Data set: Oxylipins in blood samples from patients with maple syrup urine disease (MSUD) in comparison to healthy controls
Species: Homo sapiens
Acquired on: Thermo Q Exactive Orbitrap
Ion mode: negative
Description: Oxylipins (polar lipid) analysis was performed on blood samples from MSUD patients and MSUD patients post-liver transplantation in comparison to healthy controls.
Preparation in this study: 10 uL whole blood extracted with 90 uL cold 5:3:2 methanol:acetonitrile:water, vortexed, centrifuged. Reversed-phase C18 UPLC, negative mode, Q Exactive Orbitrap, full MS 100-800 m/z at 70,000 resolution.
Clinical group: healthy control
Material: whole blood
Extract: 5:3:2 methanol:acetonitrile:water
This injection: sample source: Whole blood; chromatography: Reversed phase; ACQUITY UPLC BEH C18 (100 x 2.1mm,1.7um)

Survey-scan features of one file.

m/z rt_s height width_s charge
136.050 23 1.8e6 11 1
122.035 23 1.6e6 9 1
148.051 23 1.6e6 10 1
163.062 23 1.4e6 9 1
134.035 23 1.2e6 10 1
145.051 23 1.0e6 9 1
164.934 31 2.1e6 5 1
148.949 31 1.2e6 5 1
278.915 32 1.0e6 4 1
500.920 33 1.2e6 4 -
158.978 33 2.5e7 4 -
402.917 34 1.0e7 4 1
386.940 34 5.7e6 4 -
418.895 34 4.2e6 3 1
516.897 34 3.0e6 3 1
387.941 34 2.5e6 4 -
388.937 34 2.3e6 4 1
532.875 34 2.2e6 3 1
288.937 34 2.4e7 4 1
304.914 34 4.3e6 4 -
272.959 34 4.6e7 4 1
174.955 34 2.1e7 6 1
130.982 34 7.3e6 6 1
244.964 34 4.7e6 4 1
146.960 34 3.3e6 6 -
262.930 34 2.8e6 4 1
259.079 34 1.0e6 2 1
131.983 34 9.9e5 6 -
114.987 34 9.3e5 5 1
276.954 34 9.2e5 4 -
158.977 35 2.9e7 2 1
159.978 35 3.5e6 6 1
356.924 35 2.0e6 2 1
470.904 35 1.5e6 2 1
486.881 35 1.1e6 2 1
340.946 35 1.4e6 2 1
424.909 35 2.4e6 2 1
440.884 35 1.9e6 2 1
408.934 35 1.3e6 2 -
508.871 35 1.2e6 1 1
492.896 35 1.0e6 2 1
576.858 35 8.5e5 1 -
226.966 36 1.2e7 2 1
294.953 36 4.5e6 2 1
378.915 36 4.3e6 1 1
394.889 36 3.3e6 1 1
310.927 36 3.2e6 1 1
362.941 36 2.4e6 1 -
242.944 36 1.6e6 2 -
242.939 36 1.4e6 1 1
326.902 36 1.2e6 1 -
410.865 36 1.1e6 1 -
462.877 36 1.0e6 1 -
524.847 36 8.8e5 1 -
478.852 36 8.6e5 1 -
592.833 36 8.5e5 2 -
112.984 36 1.2e7 2 1
128.958 36 3.7e6 2 -
248.960 36 1.4e6 2 -
180.972 36 1.2e6 2 -
280.908 36 8.5e5 1 -
318.512 36 2.9e6 1 -
308.916 36 2.0e6 2 -
348.905 36 2.0e6 1 -
392.877 36 1.6e6 2 -
354.909 36 1.3e6 1 -
370.883 36 1.3e6 2 -
264.952 37 3.2e8 2 1
338.989 37 6.8e7 2 1
166.974 37 3.2e7 2 1
286.934 37 2.7e7 2 1
565.048 37 5.4e6 2 1
360.971 37 4.0e6 2 -
324.890 37 3.9e6 2 -
376.945 37 3.7e6 2 -
332.927 37 3.3e6 1 -
246.941 37 2.8e6 2 -
606.075 37 2.6e6 2 1
176.935 37 2.5e6 2 -
308.978 37 1.9e6 2 -
370.895 37 1.8e6 2 -
742.068 37 1.6e6 2 1
408.851 37 1.5e6 2 -
136.963 37 1.3e6 2 -
145.097 37 1.3e6 3 -
386.870 37 1.2e6 2 -
579.027 37 1.2e6 2 -
148.963 37 1.0e6 2 -
158.924 37 9.7e5 2 -
354.921 37 8.9e5 2 -
263.476 37 8.6e5 1 -
611.145 37 3.4e7 2 1
302.908 37 2.6e7 2 1
505.988 37 2.2e7 2 1
426.022 37 1.8e7 2 1
313.053 37 9.0e6 2 1
558.064 37 9.0e6 2 1
154.061 37 6.4e6 4 1
305.069 37 4.4e6 2 2
633.128 37 2.7e6 2 1
